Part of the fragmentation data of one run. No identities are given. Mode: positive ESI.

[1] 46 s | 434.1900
434.189,100.0 169.099,7.3 127.085,6.0 323.167,5.6 374.181,5.3 101.107,4.5 240.179,3.8 231.079,3.5 131.032,3.1 173.077,3.1 257.201,3.1 226.958,2.9 146.163,2.8 151.088,2.8 201.067,2.8 377.000,2.8 102.035,2.7 98.972,2.5 124.079,2.5 180.105,2.5 126.103,2.4 129.142,2.4

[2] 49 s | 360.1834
163.076,100.0 105.033,46.4 164.078,19.7 129.103,5.0

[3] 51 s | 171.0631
171.065,100.0 84.960,13.4 151.018,12.8 95.049,11.8 99.045,9.5 109.104,9.5 147.967,9.5 126.047,9.3 136.043,9.3 110.061,9.1 132.008,9.1 96.938,8.9 123.081,8.9 122.899,8.5 162.007,8.3 146.036,7.9 144.000,7.8 153.062,7.8 114.097,7.6 129.106,7.6 84.044,7.4 102.970,7.4

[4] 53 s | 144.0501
84.960,100.0 102.971,42.3 98.058,38.1 97.991,25.9 85.964,19.2 90.055,16.4 86.964,14.7 95.047,14.3 82.074,14.0 80.052,12.9 97.063,11.5 125.061,11.5 129.878,10.8 112.110,9.8 88.037,8.4 133.016,6.6

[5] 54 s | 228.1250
149.060,100.0 105.033,48.3 77.037,12.6 167.072,8.8 209.160,8.5 150.062,7.2 181.050,6.1 176.009,5.8 93.076,4.9 211.090,4.9 206.116,4.8 123.040,4.6 137.054,4.2 140.057,4.2 172.955,4.2 86.095,4.1 123.087,4.1 153.130,4.1 197.016,4.1

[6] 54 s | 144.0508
84.959,100.0 99.046,28.0 125.985,21.7 102.966,15.3 100.077,15.0 134.052,13.7 128.110,13.4 85.032,12.7 116.991,12.7 98.989,12.1 121.033,11.8 113.965,11.1 115.087,11.1 126.005,11.1 108.086,10.5 112.036,9.2 125.056,9.2 97.992,8.3 125.092,6.1 98.062,4.1

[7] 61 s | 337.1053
337.106,100.0 171.062,11.9 166.088,9.6 120.081,4.6 335.105,3.9 149.063,3.8 317.108,3.6 263.012,3.3 253.023,2.8 247.956,2.7 273.070,2.5 198.933,2.4 114.987,2.2 205.065,2.2 328.157,2.2 131.001,2.2 224.942,2.2 138.090,2.1 169.023,2.1 160.886,2.0 112.954,2.0 149.025,2.0

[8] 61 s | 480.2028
120.081,100.0 166.086,97.8 167.090,11.4 121.084,5.1

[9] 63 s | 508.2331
120.081,100.0 166.087,60.8 163.071,11.0 105.028,7.1 141.041,5.6 278.047,5.6 259.995,5.2 107.055,5.1 91.054,4.9 144.067,4.6 159.096,4.4 112.090,4.3 136.073,4.3 233.081,4.3 408.062,4.2

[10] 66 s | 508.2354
166.087,100.0 120.080,54.4 167.089,15.0 163.076,13.3 121.085,9.5 105.032,6.7 131.051,4.9 255.960,4.8 444.097,4.5 107.050,4.4 393.040,4.3 306.170,4.2

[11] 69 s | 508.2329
120.081,100.0 166.086,87.1 121.081,10.2 163.076,8.4 106.038,7.1 93.069,6.9 120.049,5.7 149.061,5.1 181.053,5.1 340.123,5.0 217.125,4.8 399.101,4.1

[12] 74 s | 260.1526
128.105,100.0 214.142,100.0 167.073,93.4 242.146,90.8 156.096,64.5 86.097,56.6 191.018,54.0 207.055,54.0 176.039,52.6 215.142,51.3 245.140,50.0 150.081,48.7 171.071,46.0 135.947,44.7 163.014,44.7 179.002,44.7 243.153,44.7 169.016,43.4 207.131,43.4 243.088,42.1 118.940,40.8 132.960,40.8

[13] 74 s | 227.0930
149.060,100.0 105.033,75.4 120.080,24.8 167.069,20.1 106.038,13.2 150.053,12.7 84.956,12.3 177.037,11.2 123.040,8.9 194.093,7.6 113.034,7.4 208.964,7.4 135.974,7.3 163.097,7.1 122.057,6.3 170.082,6.3 205.796,6.3 141.958,6.0 177.059,6.0 136.113,5.2 168.075,5.2 184.007,5.2

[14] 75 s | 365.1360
365.136,100.0 202.089,18.9 164.073,13.0 133.062,10.5 307.051,10.3 295.148,9.7 188.075,9.5 293.066,9.1 214.093,8.6 120.077,8.4 132.006,8.0 225.983,8.0 354.967,8.0 185.074,7.6 196.011,7.4 243.104,6.7 193.000,6.3 215.026,6.1 217.062,5.7 276.126,5.7 202.016,5.5 167.074,5.3

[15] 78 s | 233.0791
233.083,100.0 84.960,55.8 125.985,18.9 144.960,14.5 174.993,13.5 163.019,10.9 168.973,10.1 110.105,9.1 152.983,8.6 116.945,8.4 199.053,8.2 100.967,8.0 216.133,7.6 105.978,7.4 123.083,7.4 197.014,7.4 186.039,7.2 197.137,6.9 145.011,6.7 156.101,6.7 162.970,6.7 164.988,6.7

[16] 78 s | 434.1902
434.191,100.0 201.071,10.2 169.100,9.1 127.088,8.3 112.110,5.3 129.140,4.6 112.041,4.4 275.960,4.3 276.158,4.3 146.062,4.1 317.859,4.1 323.163,4.1 230.131,4.0 84.084,3.9 304.121,3.9 416.194,3.9 146.143,3.8 359.043,3.8 266.105,3.6 170.108,3.5 272.148,3.5 86.093,3.4

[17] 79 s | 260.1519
242.150,100.0 84.046,70.6 86.095,53.9 214.143,53.1 113.038,33.6 105.047,31.5 87.029,30.1 140.036,28.0 171.060,28.0 199.147,28.0 231.052,28.0 232.154,28.0 196.048,27.3 92.949,25.9 196.955,25.9 146.116,25.2 168.959,25.2 130.033,24.5 218.995,24.5 154.125,23.8 199.101,23.8 96.997,23.1

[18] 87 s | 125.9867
84.959,100.0 102.969,27.2 81.031,13.0 86.960,8.1 83.049,7.1 106.029,5.5 107.948,5.4 113.037,5.4 84.084,5.1 88.931,5.0 109.027,4.6 110.975,4.4 111.990,4.4 84.044,4.3 98.977,4.3 110.033,4.3 85.063,4.2

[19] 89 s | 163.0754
84.959,100.0 163.077,73.4 105.033,46.7 136.953,20.6 145.018,16.2 102.968,11.9 116.950,11.3 139.015,11.1 148.073,10.8 152.997,9.5 148.951,9.3 87.045,8.5 133.063,8.2 158.994,8.2 108.075,7.2 115.966,4.4

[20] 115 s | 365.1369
365.134,100.0 363.120,10.6 83.046,10.3 233.087,10.1 207.123,9.9 97.065,9.7 303.993,9.4 151.977,9.0 333.663,9.0 87.048,8.7 243.081,8.7 325.353,8.5 114.036,8.3 278.904,8.3 84.961,8.0 279.024,8.0 336.090,8.0 215.060,7.8 138.056,7.6 200.852,7.6 339.225,7.6 247.114,7.4

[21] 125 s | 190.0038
84.959,100.0 155.107,28.5 146.100,15.7 111.914,12.5 167.027,12.5 102.969,10.9 117.008,10.1 84.938,9.8 100.986,9.6 105.967,9.0 116.962,9.0 154.062,9.0 144.964,8.8 168.986,8.5 179.037,8.5 186.996,8.5 161.023,8.2 163.028,7.7 167.966,7.4 183.037,6.6 148.976,5.3

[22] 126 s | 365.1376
365.141,100.0 191.080,12.9 168.082,12.2 329.177,11.0 181.916,10.0 330.132,8.2 139.070,7.9 201.012,7.9 219.078,7.9 121.920,7.7 199.065,7.7 285.067,7.7 131.000,7.5 233.082,7.2 271.054,7.2 158.930,7.0 346.098,6.5 170.099,6.3 333.000,6.3 215.996,6.1 236.904,6.1 202.132,5.8

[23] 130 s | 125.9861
84.959,100.0 81.073,12.6 108.079,11.8 102.969,10.7 107.082,9.4 99.080,9.2 99.003,8.6 84.040,8.4 97.012,7.3 79.016,5.0

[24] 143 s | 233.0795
233.082,100.0 105.033,29.8 84.959,26.5 102.972,20.1 173.082,15.5 85.027,14.3 125.987,14.1 181.039,13.5 193.004,12.0 190.964,10.4 146.061,9.9 162.966,9.9 100.968,9.1 198.996,8.5 144.955,8.1 163.029,7.9 141.022,7.7 224.059,7.7 101.061,7.5 125.097,7.5 147.115,7.2 117.956,6.8

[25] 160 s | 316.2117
149.060,100.0 316.210,90.3 216.123,36.3 159.067,21.5 105.032,20.7 86.096,14.5 279.175,13.4 237.161,10.0 233.165,9.4 150.064,9.3 84.079,8.7 123.119,8.2 194.085,7.6 115.036,6.6 85.064,6.2 99.045,6.2 132.101,6.1 205.176,5.4 142.125,5.3 199.181,5.2 144.067,4.8 102.094,4.8

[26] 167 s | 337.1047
337.105,100.0 86.095,14.2 130.065,12.7 222.100,10.7 131.068,9.1 335.188,8.3 105.035,8.1 116.073,8.1 192.123,7.2 153.999,6.5 221.092,6.3 132.083,5.7 133.064,5.7 178.087,5.7 182.082,5.7 213.970,5.7 121.071,5.5 137.107,5.5 120.082,5.4 175.092,5.4 184.059,5.2 155.051,5.1

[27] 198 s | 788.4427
244.119,100.0 144.103,29.6 84.080,20.6 644.371,18.8 245.120,16.1 126.091,12.7 83.048,11.3 213.079,11.2 102.092,9.6 645.366,9.4 622.327,8.8 123.083,7.9 100.074,6.6 230.102,5.6 626.352,5.5 125.063,4.9 102.055,4.1 262.125,4.0

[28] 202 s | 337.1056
337.106,100.0 130.067,12.2 335.220,9.1 176.069,8.4 120.083,5.4 222.076,5.4 335.182,4.9 290.183,4.8 95.084,3.7 121.084,3.7 177.138,3.7 191.039,3.7 149.098,3.6 276.195,3.5 279.103,3.2 248.206,3.0 279.209,2.9 125.005,2.8 186.108,2.8 132.083,2.7 135.019,2.7 146.092,2.7

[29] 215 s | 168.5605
105.034,100.0 166.056,18.4 115.012,17.5 157.052,11.8 96.996,11.1 106.037,9.5 79.053,8.5 104.999,8.5 88.990,7.8 113.058,7.8 81.031,7.6 101.964,7.1 133.003,7.1 160.955,6.9 147.038,6.6 91.867,5.9 142.968,5.7 149.011,5.7 155.035,5.2

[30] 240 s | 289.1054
289.107,100.0 255.162,12.9 113.059,11.6 81.068,6.3 246.157,5.0 229.163,4.7 237.127,4.3 228.141,4.2 250.149,4.2 237.151,4.1 269.129,3.8 137.053,3.8 159.112,3.8 243.137,3.8 211.116,3.7 193.169,3.6 153.125,3.5 219.147,3.5 176.056,3.4 215.024,3.4 252.203,3.4 260.137,3.4

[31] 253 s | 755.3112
755.311,100.0 253.159,19.2 475.169,18.4 95.050,17.4 239.122,12.5 167.082,11.9 105.068,10.9 165.070,10.6 299.142,10.2 575.252,10.1 410.165,9.8 171.113,9.7 145.102,9.5 115.058,9.1 695.291,9.1 131.085,8.7 335.156,8.3 161.093,8.2 181.090,8.2 212.131,8.1 257.130,7.8 182.110,7.2

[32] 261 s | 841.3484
841.346,100.0 601.258,15.3 781.316,13.0 155.086,11.3 838.416,10.7 91.052,10.3 129.057,10.2 721.292,9.6 81.031,8.5 289.185,8.3 339.192,8.2 227.131,7.8 826.525,7.8 95.048,7.7 213.131,7.3 222.135,7.1 338.204,6.8 477.306,6.5 145.101,6.4 437.215,6.4 167.085,6.2 723.336,6.1

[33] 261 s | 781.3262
781.324,100.0 155.088,26.7 131.085,21.4 279.177,20.0 661.281,19.8 693.998,19.8 167.089,18.8 229.127,16.0 481.215,16.0 179.083,15.7 779.448,15.2 436.904,14.5 129.069,14.1 257.150,14.1 177.133,13.8 93.069,13.3 91.056,12.6 119.084,11.4 590.840,11.2 217.126,10.5 155.066,10.0 169.109,10.0

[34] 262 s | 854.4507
854.446,100.0 280.115,14.9 696.357,13.7 562.300,8.9 227.926,8.7 852.408,7.6 522.304,7.3 157.108,6.1 807.990,6.0 622.299,5.9 81.031,5.7 319.184,5.6 522.264,5.6 245.936,5.5 241.078,5.4 741.372,5.4 616.353,5.2 836.434,5.2 154.082,5.1 319.108,5.1 83.051,5.0 298.130,5.0

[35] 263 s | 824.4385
824.441,100.0 566.323,33.8 724.431,26.4 245.128,13.4 725.434,13.1 666.313,13.0 567.325,11.0 244.116,10.9 266.104,8.9 648.313,7.8 405.222,7.5 91.052,7.4 204.052,7.2 115.071,7.1 504.333,6.9 111.077,6.8 206.111,6.8 99.043,6.6 123.045,6.6 188.142,6.5 253.133,6.3 400.224,6.3

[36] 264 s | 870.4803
870.482,100.0 712.389,18.6 294.131,18.3 868.469,15.1 272.149,8.8 441.253,8.1 536.319,7.6 713.399,6.2 694.383,6.1 695.391,5.4 518.304,5.1 254.171,4.9 580.314,4.8 295.135,4.5 632.401,4.5 423.237,4.4 250.105,4.3 421.224,4.2 278.137,4.1 436.226,4.1 113.060,4.0 182.081,3.8

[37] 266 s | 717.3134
299.140,100.0 431.182,14.6 300.144,12.8 301.147,6.2 389.169,5.6 149.063,5.3 197.107,4.8 271.145,4.5 211.125,4.4 158.116,4.2 153.070,4.1 333.753,4.0

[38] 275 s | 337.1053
337.107,100.0 335.222,91.0 119.086,4.0

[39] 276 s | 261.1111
261.112,100.0 113.059,14.6 84.045,12.2 199.067,9.7 237.041,8.6 225.153,8.1 104.033,7.7 79.052,7.4 238.056,7.0 188.044,6.8 220.027,6.3 128.956,6.1 148.077,6.1 109.101,5.9 166.915,5.9 88.937,5.6 105.068,4.5 165.006,4.1

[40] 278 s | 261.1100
261.113,100.0 213.045,17.8 205.966,15.4 125.100,15.1 140.843,14.8 205.009,13.9 240.140,13.3 100.040,12.6 123.115,10.8 177.132,10.8 207.107,9.9 177.995,9.3 187.130,9.3 207.030,9.3 196.968,8.7 149.010,8.1 105.034,7.8 136.110,7.5

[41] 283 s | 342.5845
105.033,100.0 149.059,59.1 283.027,36.4 106.037,9.6 285.028,6.5 265.017,6.5 150.065,5.9 212.983,5.2 239.000,4.9 77.038,4.5 163.076,4.4

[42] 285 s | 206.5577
105.033,100.0 179.001,26.1 197.011,25.7 106.038,16.9 160.992,16.8 116.999,7.9 162.127,7.9 81.035,7.2 144.063,6.8 124.105,5.1 131.090,4.8 184.005,4.7 202.015,4.5 93.073,4.1

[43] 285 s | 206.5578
105.034,100.0 197.014,14.3 179.001,13.6 160.994,9.8 204.055,6.3 195.042,5.0 125.080,4.6 165.990,4.6 106.034,4.3 93.001,4.0

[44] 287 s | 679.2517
365.136,100.0 337.105,85.9 366.145,26.4 619.221,16.7 620.236,12.9 338.110,7.1 367.134,5.9 365.083,5.7 371.076,5.5 677.187,5.0 149.058,4.6 184.073,4.4 197.013,4.4 267.016,4.2 179.006,4.1 256.134,4.1 182.027,4.1

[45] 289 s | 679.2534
365.137,100.0 337.105,51.4 263.237,27.8 366.140,19.9 619.229,14.1 245.229,9.8 79.054,8.7 91.038,6.4 364.292,6.4 123.121,6.3 95.084,6.2 338.110,6.2 264.233,6.1 160.993,5.6 158.056,5.4 155.045,4.8 367.143,4.6 509.083,4.6 127.040,4.4 620.251,4.4 520.229,4.3 105.071,4.1

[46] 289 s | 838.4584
838.455,100.0 680.361,19.3 566.293,9.0 280.119,6.2 405.231,5.0 309.159,4.8 504.290,4.6 662.364,3.5 681.357,3.5 298.113,3.4 423.226,3.3 259.145,3.3 618.364,3.3 237.159,3.2 149.060,3.2 520.275,2.7 589.317,2.6 434.304,2.5 604.826,2.4 424.242,2.4 238.116,2.3 769.445,2.3

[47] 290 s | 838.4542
838.456,100.0 680.359,15.1 280.117,12.3 423.245,7.1 504.288,6.9 566.288,6.3 662.365,6.3 682.352,5.8 821.470,5.3 612.276,5.0 183.119,4.9 309.168,4.7 215.130,4.5 741.717,4.0 681.353,3.9 422.872,3.8 568.278,3.8 95.086,3.7 163.030,3.7 727.149,3.7 279.848,3.4 452.955,3.4

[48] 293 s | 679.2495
365.138,100.0 337.105,41.6 366.142,21.8 91.056,8.0 338.110,7.3 261.124,5.9 367.186,5.4 199.130,4.9 467.146,4.9 164.079,4.5 186.140,4.4 564.026,4.4 177.130,4.1 216.108,4.1 226.134,4.1 440.676,4.1

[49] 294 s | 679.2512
365.136,100.0 337.105,55.2 338.111,36.7 366.142,25.8 149.062,14.7 610.572,10.6 228.197,9.5 455.150,9.2 229.193,8.6 213.994,8.1 462.673,8.0 507.336,8.0 303.167,7.4 631.228,7.4 200.994,7.3 319.151,7.1 676.333,6.9 95.048,6.6 293.159,6.6 163.062,6.4 181.084,6.4 349.184,6.4

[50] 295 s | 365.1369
365.140,100.0 149.066,11.2 182.080,10.2 256.941,10.0 91.055,9.6 131.082,9.6 101.024,9.4 133.108,9.4 319.249,9.4 95.016,9.2 198.156,8.6 210.125,8.3 227.187,8.3 217.247,8.1 320.985,7.9 97.065,7.5 112.989,7.3 193.163,7.3 154.066,7.1 183.084,7.1 190.956,7.1 243.097,7.1

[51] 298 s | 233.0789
233.082,100.0 215.025,23.4 102.030,18.3 123.117,17.2 183.022,16.2 158.085,15.2 163.063,14.5 147.070,14.1 107.068,13.8 85.103,13.5 80.020,13.1 97.064,13.1 177.018,11.7 123.041,11.4 173.159,11.4 105.034,11.0 198.985,10.7 84.983,10.0 164.985,7.6 162.089,5.5

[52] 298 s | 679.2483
365.137,100.0 337.107,75.5 366.142,21.0 338.107,17.5 677.396,8.9 411.273,8.7 263.244,7.7 190.097,7.2 336.195,6.9 610.269,6.3 126.046,6.1 365.231,5.9 181.089,5.6 313.017,5.6 346.653,5.6 510.697,5.6 172.111,5.5 181.018,5.5 275.011,5.5 339.127,5.5 354.154,5.5 210.038,5.4

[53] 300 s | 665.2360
351.121,100.0 337.107,58.9 352.125,11.8 338.104,10.9 89.059,7.2

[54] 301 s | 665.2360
351.121,100.0 337.105,65.0 352.124,19.0 338.111,13.3 89.060,4.6

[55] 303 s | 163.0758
163.073,100.0 105.033,68.8 119.049,60.3 91.053,32.4 151.058,25.1 98.065,16.2 80.049,12.7 99.876,4.6

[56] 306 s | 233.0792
233.076,100.0 149.132,10.6 214.987,9.8 174.993,9.5 122.060,9.3 180.023,9.0 98.987,8.0 119.083,7.5 123.078,7.5 105.034,6.2 164.983,6.2 119.012,5.7 168.947,5.4

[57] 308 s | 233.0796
233.081,100.0 105.031,18.5 100.996,12.9 188.112,12.9 197.017,9.8 215.023,9.5 217.028,9.2 80.968,9.0 159.037,8.7 215.160,8.7 147.110,8.4 187.009,8.2 192.960,7.7 160.991,7.1 174.137,5.8 115.058,4.2

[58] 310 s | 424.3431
424.345,100.0 85.028,75.5 144.100,9.8 365.270,8.0 263.239,6.8 83.084,6.7 117.002,6.0 236.180,5.8 335.177,5.8 116.959,5.7 284.200,5.4 157.021,5.1 91.051,4.7 103.041,4.7 89.058,4.5 165.129,4.4 413.975,4.4 404.311,4.3 157.052,4.1 135.115,4.0 210.972,3.8 232.071,3.8

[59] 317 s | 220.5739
105.035,100.0 215.021,52.4 179.000,30.3 77.037,24.2 197.010,21.8 121.104,13.3 195.952,12.5 95.051,12.2 181.010,12.0 160.993,11.7 133.090,10.9 147.979,10.4 180.994,10.4 126.969,9.8 182.980,9.6 135.037,8.0 149.007,8.0 186.076,7.7 90.947,7.4 117.000,6.6 117.957,6.4 153.126,6.4

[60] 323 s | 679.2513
365.136,100.0 337.106,65.4 366.138,20.8 338.109,13.7 337.205,10.3 319.191,7.0 369.201,6.3 351.185,4.7 676.338,4.3 105.035,4.2 163.076,4.0

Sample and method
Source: Homo sapiens
Mass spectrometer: maXis
Material: stool
Extract: 90% ethanol
Clinical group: rotavirus vaccine responder
Treatment: antibiotic use: <1 week
Cesarean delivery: No
Title: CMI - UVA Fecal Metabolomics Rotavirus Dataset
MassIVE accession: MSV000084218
